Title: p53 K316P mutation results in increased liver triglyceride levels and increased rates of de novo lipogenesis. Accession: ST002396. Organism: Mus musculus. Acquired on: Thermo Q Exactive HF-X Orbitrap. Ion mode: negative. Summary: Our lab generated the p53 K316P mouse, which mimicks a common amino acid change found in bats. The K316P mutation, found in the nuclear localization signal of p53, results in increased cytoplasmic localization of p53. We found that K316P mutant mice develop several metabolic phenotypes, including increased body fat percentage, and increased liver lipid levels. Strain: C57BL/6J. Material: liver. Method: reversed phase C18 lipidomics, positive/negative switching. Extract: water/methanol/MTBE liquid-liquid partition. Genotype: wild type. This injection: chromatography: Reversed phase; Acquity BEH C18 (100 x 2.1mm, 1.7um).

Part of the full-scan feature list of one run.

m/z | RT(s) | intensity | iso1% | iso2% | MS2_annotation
452.1195 | 67 | 1.8e6 | - | - |
377.0706 | 67 | 1.4e6 | - | - |
514.2847 | 68 | 2.0e8 | 30 | 4 |
512.2692 | 68 | 4.4e7 | 29 | - |
498.2900 | 68 | 1.5e7 | 29 | 4 |
572.2441 | 68 | 3.3e6 | 22 | 26 |
496.2743 | 68 | 3.1e6 | 31 | - |
517.2855 | 68 | 1.9e6 | - | - |
215.0324 | 68 | 1.6e6 | - | - |
1051.5593 | 68 | 1.4e6 | - | - |
582.2726 | 70 | 6.1e6 | - | - |
267.0737 | 70 | 5.6e6 | 13 | - |
677.2560 | 70 | 2.3e6 | 48 | - |
588.2181 | 70 | 1.6e6 | - | - |
598.2469 | 71 | 3.5e6 | 35 | 13 |
269.0881 | 73 | 1.5e6 | - | - |
367.1056 | 82 | 2.3e6 | 15 | 4 |
407.2808 | 85 | 2.3e6 | 28 | 4 |
293.1796 | 119 | 1.8e6 | - | - |
265.1483 | 120 | 4.2e6 | 15 | 5 |
311.1691 | 122 | 3.7e6 | 19 | 5 |
325.1847 | 129 | 2.3e6 | 20 | - |
612.3319 | 138 | 3.1e6 | 35 | 8 | LPC 22:6, C30H50NO7P [M+HCOO]-
552.3108 | 138 | 1.8e6 | 36 | 6 | C29H47NO7P-
524.2791 | 146 | 1.6e6 | 32 | - | LPE 22:6, C27H44NO7P [M-H]-
588.3317 | 148 | 6.3e6 | 32 | 7 | LPC 20:4, C28H50NO7P [M+HCOO]-
528.3103 | 148 | 4.0e6 | 30 | 5 | C27H47NO7P-
564.3315 | 155 | 9.6e6 | 29 | 6 | LPC 18:2, C26H50NO7P [M+HCOO]-
504.3103 | 155 | 6.2e6 | 29 | 5 | C25H47NO7P-
500.2789 | 156 | 1.8e6 | 31 | - |
566.3472 | 201 | 3.1e6 | - | - |
540.3314 | 204 | 3.7e7 | 29 | 6 |
480.3101 | 204 | 3.6e7 | 26 | 5 |
1035.6648 | 204 | 1.8e6 | 61 | 26 |
255.2331 | 205 | 1.8e6 | 19 | - |
681.2974 | 208 | 2.4e6 | 45 | 11 |
573.3911 | 211 | 2.7e6 | 34 | 6 |
506.3256 | 212 | 2.7e6 | 31 | - |
513.3696 | 212 | 2.3e6 | 28 | 6 |
452.2788 | 215 | 6.3e6 | 26 | 4 | LPE 16:0, C21H44NO7P [M-H]-
485.3383 | 223 | 5.4e6 | 25 | 4 |
478.2944 | 225 | 3.6e6 | 26 | - | LPE 18:1, C23H46NO7P [M-H]-
568.3629 | 282 | 3.1e7 | 32 | 7 |
508.3414 | 282 | 2.9e7 | 29 | 6 | C25H51NO7P-
303.2333 | 282 | 5.1e6 | 21 | - |
1091.7263 | 282 | 2.2e6 | 58 | 17 |
311.1691 | 284 | 4.5e6 | 20 | - |
339.2002 | 284 | 3.6e6 | 22 | 6 |
283.2645 | 284 | 2.1e6 | 20 | - |
397.2270 | 284 | 1.5e6 | - | - |
265.1482 | 285 | 1.6e7 | 14 | 5 |
293.1796 | 285 | 6.3e6 | 15 | - |
325.1846 | 285 | 5.2e6 | 21 | - |
309.1745 | 285 | 3.5e6 | - | - |
353.2008 | 285 | 2.3e6 | - | - |
321.2108 | 285 | 1.4e6 | 19 | - |
480.3103 | 295 | 1.2e7 | 28 | 4 |
596.3354 | 356 | 1.9e6 | 33 | - |
596.3945 | 365 | 1.4e6 | 30 | 6 | LPC 20:0, C28H58NO7P [M+HCOO]-
465.3048 | 371 | 1.6e7 | 30 | 4 |
736.5207 | 394 | 3.6e6 | 43 | 13 |
580.3402 | 404 | 1.5e6 | 34 | - |
564.3451 | 418 | 3.9e6 | 34 | 8 |
815.4887 | 418 | 1.8e6 | 44 | 14 |
865.5040 | 432 | 3.9e7 | 56 | 17 |
933.4910 | 432 | 2.5e6 | 54 | 20 |
841.5039 | 448 | 7.6e6 | 46 | 16 | PG 42:10, C48H75O10P [M-H]-
867.5196 | 451 | 3.2e6 | 48 | 18 |
764.5521 | 456 | 5.4e6 | 43 | 14 |
817.5047 | 458 | 3.4e7 | 50 | 14 | C46H75O10P [M-H]-
885.4917 | 458 | 2.1e6 | 55 | 13 |
867.5195 | 471 | 4.6e6 | 56 | 19 |
793.5041 | 472 | 6.0e6 | 57 | 14 | C44H75O10P [M-H]-
843.5200 | 472 | 2.4e6 | 60 | - |
819.5200 | 475 | 1.8e6 | 51 | - |
604.4627 | 476 | 3.0e6 | 41 | 9 |
822.5306 | 481 | 2.3e6 | 43 | 15 |
769.5038 | 482 | 8.9e6 | 47 | 12 | PG 36:4, C42H75O10P [M-H]-
872.5461 | 487 | 4.8e6 | 54 | 18 |
812.5255 | 487 | 1.6e6 | 48 | 14 |
869.5352 | 488 | 2.1e6 | 55 | 15 |
795.5197 | 495 | 1.8e6 | 55 | 14 | C44H77O10P [M-H]-
922.5619 | 495 | 1.6e6 | 59 | 26 |
618.4784 | 497 | 3.1e6 | 30 | 9 |
819.5201 | 500 | 2.0e7 | 53 | 15 | PG 40:7, C46H77O10P [M-H]-
784.4940 | 500 | 9.4e6 | 54 | 16 | PE 40:9, C45H72NO8P [M-H]-
574.4520 | 500 | 2.4e6 | 33 | - |
852.4819 | 500 | 1.4e6 | 42 | - |
845.5356 | 501 | 2.0e6 | 53 | 15 |
831.5042 | 501 | 1.9e6 | 36 | 7 |
830.4998 | 501 | 1.7e6 | - | - |
848.5466 | 503 | 2.1e7 | 53 | 17 |
788.5255 | 503 | 7.2e6 | - | - |
881.5202 | 503 | 2.9e6 | 51 | 22 |
798.5309 | 504 | 4.5e6 | - | - |
734.4783 | 508 | 1.5e6 | 43 | - |
834.5099 | 510 | 1.6e6 | 44 | - |
898.5624 | 511 | 1.8e7 | 58 | 17 |
822.5329 | 511 | 7.8e6 | 46 | - |
838.5422 | 511 | 5.2e6 | 46 | 20 |
